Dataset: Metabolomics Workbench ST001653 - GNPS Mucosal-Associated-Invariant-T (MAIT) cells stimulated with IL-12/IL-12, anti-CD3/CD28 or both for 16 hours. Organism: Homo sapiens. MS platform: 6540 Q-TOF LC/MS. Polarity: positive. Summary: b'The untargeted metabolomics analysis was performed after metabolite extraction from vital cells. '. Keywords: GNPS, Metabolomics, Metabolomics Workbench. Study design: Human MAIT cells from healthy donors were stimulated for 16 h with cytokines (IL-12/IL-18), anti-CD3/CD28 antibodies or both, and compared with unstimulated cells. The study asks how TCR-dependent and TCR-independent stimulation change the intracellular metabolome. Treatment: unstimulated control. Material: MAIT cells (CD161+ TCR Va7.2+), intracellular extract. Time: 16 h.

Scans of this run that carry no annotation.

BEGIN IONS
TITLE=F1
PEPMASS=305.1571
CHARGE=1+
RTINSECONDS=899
111.9333 2
120.0777 7
143.0160 6
147.0392 6
157.8951 8
177.0863 5
222.9157 3
250.2135 11
250.2445 2
250.3034 1
261.0887 16
265.1879 7
268.8463 14
268.8864 2
289.1361 12
289.1694 7
303.1387 2
305.1577 100
END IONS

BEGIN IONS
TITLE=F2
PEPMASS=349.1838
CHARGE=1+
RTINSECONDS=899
104.0676 16
104.1095 1
149.0527 9
183.1344 12
184.2154 2
191.9071 2
197.0889 1
208.1161 2
218.2168 4
225.1602 9
230.8208 13
230.8639 2
230.9244 13
236.1230 6
247.1302 14
255.0983 2
255.1713 10
256.2443 4
289.1785 7
291.3241 2
302.8206 9
317.1679 8
319.1946 10
341.6909 6
349.1802 100
END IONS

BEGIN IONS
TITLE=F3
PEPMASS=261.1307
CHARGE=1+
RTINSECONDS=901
136.0632 9
147.1149 8
152.0104 1
169.0810 5
221.0372 15
221.1214 1
229.0471 7
241.1196 15
241.1850 1
261.1319 100
END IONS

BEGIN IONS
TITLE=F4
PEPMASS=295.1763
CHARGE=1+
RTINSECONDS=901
79.0606 14
97.0654 53
101.0606 100
166.1272 10
174.8036 16
203.1049 91
203.1472 5
211.0931 62
223.0936 94
223.1285 11
223.1604 8
247.8928 25
252.1234 37
254.1390 32
268.8139 24
END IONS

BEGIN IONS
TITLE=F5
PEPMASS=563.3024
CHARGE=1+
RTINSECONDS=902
86.0969 5
133.0825 3
207.2038 1
208.1010 10
217.1540 2
226.1762 3
226.9487 11
291.8664 11
292.9001 3
330.3354 3
384.9450 11
403.4908 1
408.7738 2
409.2141 3
412.7855 3
427.9452 11
443.8930 4
450.8120 5
471.7537 3
483.8831 8
498.8891 6
501.7322 4
502.1985 1
504.3100 3
506.2628 2
507.9742 1
513.7546 7
517.0601 7
517.0984 1
545.5799 2
563.3019 100
END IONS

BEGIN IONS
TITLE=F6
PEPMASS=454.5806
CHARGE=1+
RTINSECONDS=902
90.9749 100
139.0699 97
153.0506 22
181.0819 33
195.0381 63
199.1333 77
199.2557 17
237.1067 36
252.9165 42
264.9272 32
326.8927 12
348.0177 17
352.9984 59
353.1692 14
363.2563 26
383.9186 28
410.3651 10
415.1429 36
422.2311 65
424.2818 45
451.5137 25
END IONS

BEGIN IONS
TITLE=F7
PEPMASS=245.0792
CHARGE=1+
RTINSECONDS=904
70.0640 76
85.9971 25
86.0477 4
97.0993 100
100.1101 26
111.9143 31
111.9358 5
125.0932 31
129.0683 19
187.0855 36
215.0896 22
220.8013 23
225.9197 9
227.9071 28
END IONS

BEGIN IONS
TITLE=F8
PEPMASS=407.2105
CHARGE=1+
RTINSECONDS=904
80.9466 47
90.9732 21
101.9662 6
107.1079 5
123.0429 81
162.1003 57
162.1374 7
165.0481 100
165.1234 4
191.1044 34
216.1237 36
228.1303 73
233.2197 4
250.1550 17
251.0860 56
251.1297 6
254.7113 17
254.7428 5
255.2039 15
263.1179 49
273.8515 30
295.0351 22
304.1713 28
304.2490 8
318.9212 56
329.3974 12
347.1446 23
377.2281 8
378.2258 31
378.8282 5
389.1917 15
391.2117 37
END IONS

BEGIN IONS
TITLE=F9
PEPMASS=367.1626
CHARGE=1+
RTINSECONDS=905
101.0226 48
123.0414 100
123.0638 14
123.1001 4
124.1329 12
125.0184 28
152.8905 11
161.0938 14
168.1010 9
189.0895 41
195.2359 11
207.1000 49
213.9787 5
223.1293 50
223.1698 3
226.8914 14
230.9969 4
264.9008 38
278.0937 15
280.9147 53
287.1588 11
364.0093 7
END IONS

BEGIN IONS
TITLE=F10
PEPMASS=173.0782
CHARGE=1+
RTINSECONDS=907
72.9367 24
96.9608 63
97.0052 3
97.9612 11
97.9892 17
100.9298 15
101.9388 21
116.9754 4
119.0727 36
133.0714 8
145.0732 10
146.0839 43
147.0900 100
147.1565 4
147.9795 8
END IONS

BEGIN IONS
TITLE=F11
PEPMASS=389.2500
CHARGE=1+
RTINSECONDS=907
98.1199 2
143.0941 16
143.1440 1
194.0487 7
202.1063 7
202.9789 1
216.1173 2
250.1455 5
261.1286 8
271.1180 2
273.1655 7
279.1172 4
279.3014 2
305.9891 4
318.0936 2
329.1654 3
331.2144 5
359.1851 4
373.2034 2
384.6839 3
389.2497 100
END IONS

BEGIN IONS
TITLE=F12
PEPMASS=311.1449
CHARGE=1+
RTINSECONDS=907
73.0630 8
80.0221 28
111.0035 17
116.9630 47
129.9843 12
138.0290 25
139.0342 46
156.8861 100
156.9380 6
180.9788 28
183.0439 50
183.0898 3
184.9208 19
184.9348 10
192.1095 44
195.0253 59
201.1637 75
210.8804 37
210.9311 4
249.1460 58
253.1399 54
253.2056 3
253.8962 16
258.2028 18
279.1917 29
281.1596 53
282.0135 5
294.8721 76
294.9700 3
311.1467 51
END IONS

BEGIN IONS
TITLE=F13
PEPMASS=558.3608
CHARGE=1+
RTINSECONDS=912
90.9763 3
113.0579 6
116.1043 6
123.0812 41
158.1163 100
158.1582 5
197.1172 10
218.9168 3
220.9357 11
233.1516 5
279.8972 9
288.8326 6
288.9203 41
296.8622 7
322.8972 7
334.2103 3
339.1741 11
342.2274 4
355.0516 4
356.2363 5
391.2291 10
393.2061 4
429.8221 10
430.8002 7
436.8160 6
446.2729 16
466.7856 6
482.3153 3
END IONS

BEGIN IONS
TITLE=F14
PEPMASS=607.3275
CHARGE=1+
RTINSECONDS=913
85.8808 1
109.0227 8
143.1689 1
177.1101 9
204.0714 2
247.8991 1
256.1284 8
256.9334 11
259.8522 4
278.1573 1
366.0796 10
378.2590 1
382.8403 3
386.8603 5
404.9619 9
408.3917 2
412.8372 10
412.8953 5
413.8326 3
424.4680 10
452.7850 2
453.2509 1
460.2878 8
460.9147 9
473.7665 5
482.7947 5
541.0224 2
545.0315 7
559.8210 5
574.1172 3
607.3288 100
END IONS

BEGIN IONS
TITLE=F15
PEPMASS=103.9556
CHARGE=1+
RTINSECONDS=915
62.9284 36
62.9808 100
63.0051 10
64.9319 9
END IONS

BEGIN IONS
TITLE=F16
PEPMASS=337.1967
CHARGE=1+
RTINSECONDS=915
62.9826 10
80.0242 6
80.9501 7
100.1083 6
102.0635 16
107.0828 9
121.8563 3
123.0401 7
125.1697 2
142.9402 7
151.0697 8
168.0436 6
201.0610 8
208.0679 11
208.1377 11
208.1761 2
208.9756 6
225.1141 4
230.1860 1
234.2248 7
243.8325 13
250.9111 8
258.9995 11
279.8634 7
279.8907 8
279.9187 2
302.9296 10
307.1509 8
320.1946 2
337.1979 100
END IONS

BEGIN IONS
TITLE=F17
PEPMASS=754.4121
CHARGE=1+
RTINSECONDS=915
90.9732 20
90.9998 2
187.0475 2
266.3156 2
288.9209 8
298.6721 8
307.3636 4
407.2068 2
409.8332 17
417.0498 6
424.8848 3
481.8755 7
526.2971 6
561.8005 4
602.5905 8
602.6301 6
617.7468 4
626.1230 8
656.0131 27
656.1422 1
664.3471 4
670.1918 7
671.6009 2
687.8735 2
708.6589 5
708.9196 4
710.0859 2
710.5495 1
711.2114 3
723.4416 5
733.6780 2
736.4316 4
747.9391 10
748.9448 4
754.4062 100
END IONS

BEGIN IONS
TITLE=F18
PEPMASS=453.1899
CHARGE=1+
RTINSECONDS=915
83.0101 24
84.0436 37
84.0684 4
84.0839 3
89.0585 18
90.9763 24
114.8901 12
133.0844 46
133.1356 3
168.9274 4
177.1100 20
181.1192 39
181.1617 3
191.9799 12
223.1957 3
231.7509 6
237.1091 22
244.8681 31
250.9179 13
252.1264 6
267.1308 15
267.1627 3
281.1337 24
297.8299 25
307.1164 10
309.8214 17
333.1558 17
347.8242 12
377.1853 14
409.1716 21
419.2294 6
421.2188 8
422.1131 8
436.1229 17
453.1900 100
END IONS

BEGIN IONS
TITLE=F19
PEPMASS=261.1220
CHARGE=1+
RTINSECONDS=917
94.0666 49
117.0724 100
117.1066 7
132.0816 71
132.1304 6
148.0738 38
156.8765 18
156.8905 3
186.8948 31
187.0691 85
187.1024 13
205.0709 29
END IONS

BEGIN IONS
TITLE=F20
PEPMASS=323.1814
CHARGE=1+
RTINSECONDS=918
82.9458 21
91.0515 32
91.1093 2
96.9356 9
98.9187 11
98.9379 2
123.0410 47
123.0882 3
123.1000 3
124.1093 6
137.1275 10
137.1516 4
140.0762 9
177.2262 3
235.1658 11
257.8788 9
263.1331 16
265.1369 11
266.1815 24
266.2188 5
283.8992 16
291.1520 6
292.1870 19
292.2330 2
293.3232 6
306.1709 19
323.1811 100
END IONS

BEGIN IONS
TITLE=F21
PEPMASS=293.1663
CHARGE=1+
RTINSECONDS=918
90.9759 93
91.0097 4
95.0581 59
111.0799 43
113.9911 81
121.9407 6
157.0993 37
160.1315 78
207.0942 28
225.9629 20
231.1715 24
239.7513 15
293.1696 100
END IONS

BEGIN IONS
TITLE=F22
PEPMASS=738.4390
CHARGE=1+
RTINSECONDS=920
72.0792 16
325.2633 4
326.2058 2
347.1835 8
371.9946 2
401.0079 8
402.3073 1
459.8080 3
466.8776 5
468.7577 2
512.5348 4
537.1210 2
569.0073 12
569.0768 2
579.6909 5
581.1493 4
604.8473 4
605.7364 7
613.7152 4
660.5818 2
666.3014 2
670.0668 8
670.8127 5
681.3674 2
692.7311 5
702.9208 5
738.4373 100
END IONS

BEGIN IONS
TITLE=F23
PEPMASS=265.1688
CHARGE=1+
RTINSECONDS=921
85.0640 100
85.1053 5
113.9062 43
113.9395 3
125.8869 11
139.0345 92
139.0651 13
139.0858 7
156.8867 88
161.9467 6
183.0649 29
183.1718 13
183.2073 6
207.1357 39
208.1385 86
220.9416 7
246.1038 13
END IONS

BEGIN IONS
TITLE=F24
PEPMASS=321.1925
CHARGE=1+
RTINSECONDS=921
89.0425 25
95.0232 17
111.9658 49
134.8777 20
149.0645 64
149.0986 5
150.0390 29
160.9695 35
177.1198 14
180.8792 11
193.1235 14
204.9029 51
214.9148 100
214.9570 11
217.1065 32
219.0492 18
233.0676 10
234.0711 19
235.1653 72
250.0560 5
259.0791 35
259.1286 44
259.1790 4
289.1372 27
305.3224 18
END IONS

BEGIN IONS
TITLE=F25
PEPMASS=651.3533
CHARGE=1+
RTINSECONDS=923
240.7345 7
240.7792 1
242.8690 5
242.9226 9
242.9597 1
265.1371 1
295.1165 5
295.1503 1
390.8108 3
429.2693 4
470.6856 8
478.3256 5
514.8221 2
520.8190 1
521.8126 1
522.7670 7
522.8250 2
536.7424 8
536.8182 8
586.5428 3
587.0382 2
591.1491 4
607.0232 7
607.4654 2
609.8417 1
613.0428 2
651.3558 100
END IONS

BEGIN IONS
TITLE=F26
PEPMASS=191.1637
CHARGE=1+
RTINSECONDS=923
70.0652 50
96.0392 8
114.9705 40
116.9112 14
119.0677 45
119.1143 4
135.0433 100
135.0922 5
135.1084 4
143.1159 41
162.1242 17
END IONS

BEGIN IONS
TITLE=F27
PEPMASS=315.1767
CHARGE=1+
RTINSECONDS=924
70.0625 40
132.0909 29
155.0257 5
158.8914 40
176.9589 86
180.8935 74
180.9213 15
205.9247 89
205.9814 7
215.2715 7
240.1975 12
251.1295 14
271.1244 75
271.1978 3
297.1685 90
297.2206 6
297.2686 5
315.1742 100
END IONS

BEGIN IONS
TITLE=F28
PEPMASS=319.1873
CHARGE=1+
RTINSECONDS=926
80.9469 46
119.0865 23
123.9822 5
133.9348 5
179.0376 5
209.1009 10
235.0145 35
239.7715 2
287.1226 37
302.1743 21
303.1410 25
303.1945 24
303.2366 6
307.2849 2
319.1890 100
END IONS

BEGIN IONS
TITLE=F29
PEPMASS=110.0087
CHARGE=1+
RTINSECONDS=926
66.0188 20
66.0425 7
69.9930 100
70.0427 17
70.9401 72
81.9357 55
END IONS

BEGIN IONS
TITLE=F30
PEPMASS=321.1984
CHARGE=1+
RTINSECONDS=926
64.9768 34
92.0566 45
121.1314 7
122.0701 36
135.1152 29
151.0734 22
167.0928 25
171.0656 11
179.9951 61
180.0660 3
185.8351 21
186.9095 31
186.9509 2
192.8641 55
200.2195 20
229.1757 75
229.2229 7
229.2602 3
231.0517 22
236.8551 11
237.1551 3
257.0432 35
264.0806 7
303.1892 15
321.2004 100
END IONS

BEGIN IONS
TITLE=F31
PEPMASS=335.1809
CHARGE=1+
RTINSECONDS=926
80.9483 81
80.9788 4
172.8676 79
172.9346 5
219.0988 100
219.1600 7
221.1145 88
221.1762 5
243.2602 10
256.8607 71
263.8384 73
266.1725 35
269.2419 19
269.8474 4
275.1618 94
275.2091 11
277.1725 7
289.1325 41
303.1409 28
304.2231 57
304.2683 8
304.3038 6
305.3123 34
317.1711 21
335.1843 79
END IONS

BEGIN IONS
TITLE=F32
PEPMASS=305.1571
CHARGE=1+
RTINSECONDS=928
73.0101 2
75.0993 16
90.9755 8
90.9959 2
108.0443 7
108.0783 1
115.0570 5
123.0796 5
165.8548 2
181.1066 3
198.8716 4
220.8744 3
245.1086 3
245.8778 3
245.9143 3
248.1603 8
248.1888 2
248.3039 1
256.0499 4
260.0510 4
261.2384 11
261.2838 1
261.3035 1
273.1458 3
285.0068 1
299.2874 1
305.1564 100
END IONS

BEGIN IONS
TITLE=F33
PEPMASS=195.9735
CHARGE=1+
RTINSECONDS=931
72.9877 30
78.9952 17
83.0474 76
83.0955 4
84.9458 77
84.9587 88
84.9835 13
91.0547 95
91.0953 5
100.0732 3
118.8335 11
125.0042 34
132.9969 41
137.1654 7
139.1102 53
139.1430 7
144.9973 25
147.9821 50
148.0141 3
159.1552 8
177.9642 57
177.9935 7
193.0450 88
193.1006 6
195.9733 100
END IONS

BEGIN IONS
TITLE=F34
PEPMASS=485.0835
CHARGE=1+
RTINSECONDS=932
77.0897 4
90.9748 88
91.0213 4
121.0239 100
121.0777 5
123.0407 50
123.0728 3
131.0841 81
131.1400 4
141.0102 61
155.0276 7
175.8381 6
215.1263 51
227.1634 9
263.1616 46
267.1116 32
281.9936 17
350.8916 58
350.9446 4
354.8182 48
371.7938 19
406.3183 22
421.4576 9
425.0200 18
436.7842 8
436.8064 3
445.7887 36
452.1560 15
452.1782 9
453.2649 45
END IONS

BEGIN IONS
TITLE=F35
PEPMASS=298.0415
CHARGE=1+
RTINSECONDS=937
82.9435 13
84.9596 100
89.0582 18
116.0508 18
136.0431 4
158.8530 3
168.0119 7
185.8609 9
209.9854 27
225.9093 6
252.0364 9
295.7708 6
END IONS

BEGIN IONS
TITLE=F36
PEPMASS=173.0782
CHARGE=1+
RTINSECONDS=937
68.9429 29
83.9280 39
86.1226 8
86.8661 4
96.9605 100
96.9896 7
97.0031 8
100.9312 30
130.9421 25
132.1028 42
146.0846 11
147.0877 24
159.0895 25
173.0745 17
END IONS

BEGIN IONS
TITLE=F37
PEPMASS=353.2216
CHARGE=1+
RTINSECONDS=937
79.0159 54
82.9890 28
83.0684 19
90.9779 49
109.9722 14
111.0034 49
139.0355 99
141.1256 72
142.1344 13
158.0285 68
167.1003 11
181.0810 35
181.1195 44
199.0737 33
208.9325 22
211.0527 66
212.2003 72
219.9966 33
239.1253 19
279.1172 52
281.2122 34
288.1536 100
288.2504 11
296.0356 42
297.1743 15
306.9874 26
307.1586 64
307.8645 10
309.1011 11
321.1989 19
321.8401 15
322.1698 38
322.2009 50
327.2128 26
336.2130 26
336.8581 11
END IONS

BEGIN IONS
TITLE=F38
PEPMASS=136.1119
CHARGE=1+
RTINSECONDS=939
78.0427 12
92.9926 17
96.9604 29
104.0055 3
106.0629 15
110.0334 7
121.0886 42
136.1138 100
END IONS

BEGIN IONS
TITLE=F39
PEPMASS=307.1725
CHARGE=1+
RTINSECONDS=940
80.0223 51
85.1067 18
90.9756 57
97.0288 60
97.0685 5
97.0785 5
106.0829 35
166.1573 84
166.2117 5
170.9512 31
181.0866 17
182.1201 46
184.1700 39
203.1033 55
205.7589 6
248.1320 51
254.0320 47
257.0925 32
261.8594 48
266.9923 24
267.1628 100
267.2133 11
267.2305 8
276.1660 29
277.1377 32
289.1262 21
END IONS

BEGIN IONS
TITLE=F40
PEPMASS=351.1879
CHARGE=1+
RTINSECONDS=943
95.0802 9
158.0937 7
166.0897 13
170.9236 26
181.0819 29
192.1031 41
193.8896 41
193.9268 5
221.0773 44
221.1104 6
278.1398 44
279.1151 38
289.1904 5
301.9295 13
304.8804 46
311.0067 24
315.7540 25
317.1883 11
321.2027 100
END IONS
